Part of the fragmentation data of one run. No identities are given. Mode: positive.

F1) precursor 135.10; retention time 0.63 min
       m/e         RA
  107.0858        100
  107.0493         38
  105.0700          7
  116.9666          4

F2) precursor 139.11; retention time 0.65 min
       m/e         RA
  115.9701        100
  121.0284         10
  139.1116          7
  116.9654          5
  114.9710          3
  121.1012          3
  111.0441          2

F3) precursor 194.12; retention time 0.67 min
       m/e         RA
  194.1174        100
  170.9729         80
  141.9704         51
  135.0441         40
  142.9778         17
  156.9571         11
  118.9544          7
  116.9663          7
  188.9245          3
  147.9571          3

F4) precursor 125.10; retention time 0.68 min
       m/e         RA
  125.0962        100
  107.0857         31
  107.0494         10
  101.9408         10
  114.9710          9

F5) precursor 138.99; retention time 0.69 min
       m/e         RA
  115.9701        100
  121.0285         10
  114.9709          3
  121.1011          2

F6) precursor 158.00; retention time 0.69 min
       m/e         RA
  125.0025        100
  106.9922         75
  111.9685         12
  158.0025          4
  102.0916          4

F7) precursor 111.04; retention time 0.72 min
       m/e         RA
  104.8412        100
  100.4391         94

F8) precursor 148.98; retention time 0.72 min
       m/e         RA
  105.0338        100
  148.9769         99
  130.9664         94
  121.0286         71
  107.9507         53
  131.0492         29
  125.9610         26
  121.1014         15
  115.9702         12
  138.9859          5

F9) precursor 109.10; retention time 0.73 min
       m/e         RA
  109.1013        100
  107.0857          3

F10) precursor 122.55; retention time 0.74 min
       m/e         RA
  116.9663        100
  117.9662         46
  105.0338         15
  104.0093          2

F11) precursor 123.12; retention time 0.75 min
       m/e         RA
  123.1169        100
  117.9662         57
  105.0339         23
  116.9663         19
  100.0248          8

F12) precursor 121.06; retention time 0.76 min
       m/e         RA
  115.9702        100
  105.0700          9
  105.0446          6

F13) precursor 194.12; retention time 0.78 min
       m/e         RA
  194.1173        100
  170.9729         70
  135.0439         40
  141.9704         39
  142.9781         15
  156.9571          7
  116.9660          6
  147.9569          3
  152.9622          3
  118.9545          3

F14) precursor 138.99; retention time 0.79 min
       m/e         RA
  115.9702        100
  121.0285         10
  114.9710          3
  121.1011          3

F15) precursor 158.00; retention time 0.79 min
       m/e         RA
  125.0026        100
  106.9922         83
  111.9685         11
  158.0027          5
  102.0917          5

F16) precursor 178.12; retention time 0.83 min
       m/e         RA
  178.1223        100
  119.0494         24
  172.9529         17
  150.0269          4
  154.9423          3
  113.9642          3
  137.9868          2

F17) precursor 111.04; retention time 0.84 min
       m/e         RA
  111.0807        100
  111.0441         46

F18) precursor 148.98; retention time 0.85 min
       m/e         RA
  105.0338        100
  121.0285         96
  148.9769         71
  130.9663         62
  131.0490         42
  107.9506         33
  115.9700         22
  138.9859         14
  125.9611         12
  121.1011         11

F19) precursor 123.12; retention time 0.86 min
       m/e         RA
  123.1168        100
  117.9662         94
  116.9664         29
  105.0337         28
  100.0246          8

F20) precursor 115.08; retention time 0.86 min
       m/e         RA
  115.0949        100
  115.0755         56
  114.9712         54
  115.1230          6

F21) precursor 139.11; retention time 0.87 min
       m/e         RA
  115.9702        100
  121.0285         10
  116.9660         10
  139.1115          8
  121.1014          3
  114.9712          2

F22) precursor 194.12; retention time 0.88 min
       m/e         RA
  194.1174        100
  170.9729         67
  135.0439         39
  141.9701         34
  142.9785         11
  156.9579          6
  118.9546          6
  107.0494          3
  116.9663          3
  147.9572          2

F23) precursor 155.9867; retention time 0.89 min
       m/e         RA
  125.0026        100
  106.9922         76
  111.9685         12
  102.0916          4

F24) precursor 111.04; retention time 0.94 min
       m/e         RA
  111.0807        100
  111.0443         64

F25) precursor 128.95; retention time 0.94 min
       m/e         RA
  128.9507        100
  111.0806         55
  101.0601         14
  105.9556          6
  111.1169          4

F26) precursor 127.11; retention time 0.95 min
       m/e         RA
  109.1013        100
  116.9663         46
  109.0651         34
  127.1116         33
  109.0288          7

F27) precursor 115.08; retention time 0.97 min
       m/e         RA
  111.2812        100

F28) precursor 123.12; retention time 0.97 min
       m/e         RA
  123.1168        100
  117.9660         55
  105.0338         17
  116.9662          8
  100.0246          8

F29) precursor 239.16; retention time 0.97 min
       m/e         RA
  192.9477        100
  239.1615         99
  200.9191         97
  215.9639         81
  218.9289         48
  105.0339         26
  163.0753         18
  228.9135         18
  182.9088         15
  119.0863         13

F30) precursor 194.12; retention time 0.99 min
       m/e         RA
  194.1173        100
  170.9729         63
  141.9704         44
  135.0440         37
  142.9782         12
  156.9577          8
  116.9663          7
  147.9568          6
  118.9547          3
  188.9239          3

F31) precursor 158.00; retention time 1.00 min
       m/e         RA
  125.0026        100
  106.9922         81
  111.9686         11
  158.0029          5
  102.0917          4
  129.9789          3

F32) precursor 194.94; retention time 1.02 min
       m/e         RA
  194.9433        100
  176.9321         11
  177.1639          6
  163.0387          2
  153.9480          2
  136.0474          2
  171.9776          2
  163.0755          2
  164.9640          1
  177.0902          1

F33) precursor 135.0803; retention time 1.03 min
       m/e         RA
  107.0858        100
  135.0804         46
  107.0493         31
  105.0702          5
  116.9666          5
  109.0652          4
  107.0243          2

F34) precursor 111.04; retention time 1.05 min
       m/e         RA
  102.0387        100

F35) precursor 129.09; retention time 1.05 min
       m/e         RA
  111.0807        100
  129.0911         52
  105.9552         11
  111.1171          9
  101.0597          7

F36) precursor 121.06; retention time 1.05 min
       m/e         RA
  115.9701        100
  105.0702         14

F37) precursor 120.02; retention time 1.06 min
       m/e         RA
  120.0237        100
  114.9710         66
  102.0134         13
  102.0918          9

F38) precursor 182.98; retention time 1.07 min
       m/e         RA
  113.9639        100
  141.9586         29
  131.9742         22
  159.9690         19
  141.9773         14
  105.0337          7
  140.9819          3
  155.9744          3
  139.9820          3
  116.9664          2

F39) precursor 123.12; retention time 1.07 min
       m/e         RA
  123.1168        100
  117.9663         63
  116.9663         23
  105.0337         18
  100.0247          5

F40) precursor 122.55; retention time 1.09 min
       m/e         RA
  116.9663        100
  117.9662         46
  105.0338         13

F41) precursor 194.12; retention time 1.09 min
       m/e         RA
  194.1174        100
  170.9729         60
  135.0440         33
  141.9704         32
  142.9781         14
  156.9574          6
  118.9546          6
  116.9664          3
  147.9564          3
  188.9249          3

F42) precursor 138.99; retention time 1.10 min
       m/e         RA
  115.9702        100
  121.0285         12
  114.9710          4
  121.1017          3

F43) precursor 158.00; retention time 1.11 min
       m/e         RA
  125.0025        100
  106.9922         84
  111.9685         10
  158.0034          6
  102.0917          5

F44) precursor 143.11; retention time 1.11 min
       m/e         RA
  120.0237        100
  114.9656         22
  143.1066         19
  116.9665         18
  125.0961         17
  102.0134         16
  113.9638         12
  117.9664         10
  118.9630         10
  107.0858          4

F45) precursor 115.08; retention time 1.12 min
       m/e         RA
  105.8827        100

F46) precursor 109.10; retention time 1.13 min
       m/e         RA
  109.1014        100
  107.0858          3
  104.8644          2
  103.1327          2

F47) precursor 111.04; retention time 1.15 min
       m/e         RA
  105.7671        100
  108.9531         99

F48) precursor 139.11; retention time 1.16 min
       m/e         RA
  115.9701        100
  121.0285         11
  139.1117          9
  116.9660          6
  114.9711          3
  121.1012          3

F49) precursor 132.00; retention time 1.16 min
       m/e         RA
  113.9638        100
  122.0193         66

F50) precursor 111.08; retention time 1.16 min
       m/e         RA
  111.0806        100
  111.0443         61

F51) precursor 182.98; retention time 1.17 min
       m/e         RA
  113.9638        100
  141.9586         28
  131.9742         21
  159.9689         17
  141.9773         13
  105.0338          8
  139.9817          3
  140.9818          3
  116.9661          3

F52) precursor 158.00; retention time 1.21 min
       m/e         RA
  125.0025        100
  106.9922         85
  111.9683         12
  102.0917          5
  129.9786          4
  158.0026          4

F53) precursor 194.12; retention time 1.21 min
       m/e         RA
  194.1173        100
  170.9728         56
  135.0439         32
  141.9703         32
  142.9783         12
  156.9581          5
  152.9626          5
  147.9573          3
  116.9662          3
  118.9547          2

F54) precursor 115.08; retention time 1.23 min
       m/e         RA
  115.0948        100
  114.9711         84
  115.0755         71
  115.0545          5
  115.1232          5

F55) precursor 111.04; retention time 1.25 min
       m/e         RA
  100.3220        100

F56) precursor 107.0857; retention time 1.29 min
       m/e         RA
  107.0858        100
  105.0701         40

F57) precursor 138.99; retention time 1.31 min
       m/e         RA
  115.9701        100
  121.0287         10
  121.1013          3
  114.9712          3
  113.9637          2

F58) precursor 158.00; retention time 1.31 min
       m/e         RA
  125.0025        100
  106.9922         81
  111.9686         10
  158.0025          5
  102.0915          4

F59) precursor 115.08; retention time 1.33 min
       m/e         RA
  115.0949        100
  114.9712         77
  115.0757         63
  115.1231          8
  115.0393          5

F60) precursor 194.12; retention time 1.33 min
       m/e         RA
  194.1172        100
  170.9730         53
  135.0439         36
  141.9702         32
  142.9778         17
  107.0490          6
  152.9630          3
  118.9543          2
  188.9245          2
  116.9661          2

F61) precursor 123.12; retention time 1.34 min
       m/e         RA
  123.1169        100
  117.9662         69
  116.9663         35
  105.0338         16
  100.0248          8

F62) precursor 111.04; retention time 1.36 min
       m/e         RA
  111.0806        100
  111.0443         56

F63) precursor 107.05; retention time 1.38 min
       m/e         RA
  107.0492        100
  105.0702         91

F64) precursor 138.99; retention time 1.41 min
       m/e         RA
  115.9701        100
  121.0284         11
  121.1016          3
  114.9708          2

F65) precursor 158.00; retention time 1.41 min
       m/e         RA
  125.0026        100
  106.9922         85
  111.9686         10
  158.0028          4
  102.0918          4

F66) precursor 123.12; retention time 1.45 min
       m/e         RA
  123.1169        100
  117.9663         73
  116.9662         30
  105.0338         20
  100.0247          6

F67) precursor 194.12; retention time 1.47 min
       m/e         RA
  194.1173        100
  170.9730         62
  135.0439         38
  141.9701         29
  142.9778         14
  156.9572          7
  152.9622          3
  118.9546          3
  147.9569          3
  107.0491          2

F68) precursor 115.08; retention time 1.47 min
       m/e         RA
  115.0947        100
  115.0756         71
  114.9713         69
  115.1231          4

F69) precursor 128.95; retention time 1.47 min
       m/e         RA
  128.9507        100
  111.0806         72
  101.0602         19
  111.1170          7
  111.0446          5

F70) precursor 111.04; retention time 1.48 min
       m/e         RA
  111.0806        100
  111.0443         63

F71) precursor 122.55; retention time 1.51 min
       m/e         RA
  116.9663        100
  117.9663         48
  105.0337         14
  104.0091          2

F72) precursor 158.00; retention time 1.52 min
       m/e         RA
  125.0026        100
  106.9923         87
  111.9686         10
  158.0023          4
  102.0917          4

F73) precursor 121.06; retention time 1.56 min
       m/e         RA
  115.9702        100
  105.0701          8

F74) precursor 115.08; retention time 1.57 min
       m/e         RA
  105.9597        100

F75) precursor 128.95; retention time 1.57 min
       m/e         RA
  128.9507        100
  111.0807         65
  111.1170         10
  101.0600         10
  111.0443          7

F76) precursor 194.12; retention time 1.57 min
       m/e         RA
  194.1174        100
  170.9728         60
  135.0439         41
  141.9701         32
  142.9789         10
  156.9571          7
  116.9660          6
  152.9628          3
  147.9567          3
  188.9247          2

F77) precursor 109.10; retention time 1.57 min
       m/e         RA
  109.1014        100
  109.0650         44
  109.0762         14

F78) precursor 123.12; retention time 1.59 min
       m/e         RA
  123.1169        100
  117.9661         72
  116.9664         23
  105.0339         22
  105.0454          3

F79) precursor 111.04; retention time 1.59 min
       m/e         RA
  111.0807        100
  111.0443         51

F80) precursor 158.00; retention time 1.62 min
       m/e         RA
  125.0025        100
  106.9922         82
  111.9685          8
  158.0027          5
  102.0916          4

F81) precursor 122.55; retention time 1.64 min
       m/e         RA
  116.9663        100
  117.9661         41
  105.0339          5
  100.0247          3
  104.0089          3

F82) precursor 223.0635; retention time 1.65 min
       m/e         RA
  149.0232        100
  223.0629         27
  199.9960         23
  177.0543         10
  176.9803         10
  121.0288          7
  160.1341          7
  121.0992          6

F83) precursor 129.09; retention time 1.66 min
       m/e         RA
  111.0806        100
  129.0909         61
  111.1170         14
  101.0600         10
  102.8920          6

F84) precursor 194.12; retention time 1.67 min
       m/e         RA
  194.1174        100
  170.9730         49
  135.0440         40
  141.9703         27
  142.9781         12
  156.9572          5
  116.9667          3
  107.0495          3
  152.9626          3
  147.9570          2

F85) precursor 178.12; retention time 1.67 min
       m/e         RA
  178.1224        100
  119.0494         28
  172.9518         11
  150.0264          8
  154.9418          5
  155.0014          2
  100.8515          2

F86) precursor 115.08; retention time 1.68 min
       m/e         RA
  115.0948        100
  114.9711         48
  115.0756         45

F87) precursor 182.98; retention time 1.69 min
       m/e         RA
  113.9639        100
  141.9585         29
  131.9742         21
  159.9691         19
  141.9772         13
  105.0338          9
  139.9820          4
  155.9746          3
  116.9664          3
  140.9822          2

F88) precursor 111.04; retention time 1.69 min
       m/e         RA
  111.0807        100
  111.0443         57
  111.3625          3

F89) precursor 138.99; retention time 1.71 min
       m/e         RA
  115.9701        100
  121.0286         12
  121.1013          4
  114.9708          3

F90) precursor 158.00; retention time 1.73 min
       m/e         RA
  125.0026        100
  106.9922         84
  111.9686         11
  102.0916          5
  158.0027          4

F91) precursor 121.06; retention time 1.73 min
       m/e         RA
  115.9701        100
  105.0701          7
  103.0538          5

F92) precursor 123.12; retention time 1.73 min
       m/e         RA
  123.1168        100
  117.9662         77
  116.9665         31
  105.0338         25
  100.0246          6
  121.1019          5

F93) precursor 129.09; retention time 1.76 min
       m/e         RA
  111.0807        100
  129.0909         51
  101.0599         25
  111.1170         13
  105.9548          7

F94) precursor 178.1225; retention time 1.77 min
       m/e         RA
  178.1223        100
  119.0492         29
  172.9520         11
  150.0265          3
  154.9421          3

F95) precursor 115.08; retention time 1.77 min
       m/e         RA
  115.0948        100
  114.9713         68
  115.0756         62

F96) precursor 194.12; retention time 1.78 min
       m/e         RA
  194.1174        100
  170.9730         45
  135.0441         35
  141.9702         22
  142.9782          9
  156.9572          5
  118.9546          4
  152.9621          3
  107.0493          2
  147.9571          2

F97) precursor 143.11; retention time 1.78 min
       m/e         RA
  120.0237        100
  116.9663         16
  143.1062         16
  125.0962         15
  114.9658         15
  102.0134         11
  101.9506          9
  118.9631          8
  117.9660          8
  113.9638          7

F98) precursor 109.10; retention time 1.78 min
       m/e         RA
  109.1013        100
  107.0859          4

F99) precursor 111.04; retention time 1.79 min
       m/e         RA
  111.0806        100
  111.0443         65

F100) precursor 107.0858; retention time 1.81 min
       m/e         RA
  107.0857        100
  105.0702         49
  105.0456          5

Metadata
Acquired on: qExactive
Study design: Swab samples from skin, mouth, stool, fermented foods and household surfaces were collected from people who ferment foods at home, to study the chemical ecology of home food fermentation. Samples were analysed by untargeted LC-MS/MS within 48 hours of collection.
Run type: blank
Method: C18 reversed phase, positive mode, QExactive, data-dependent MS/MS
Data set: Fermentation Festival Samples GNPS
Accession: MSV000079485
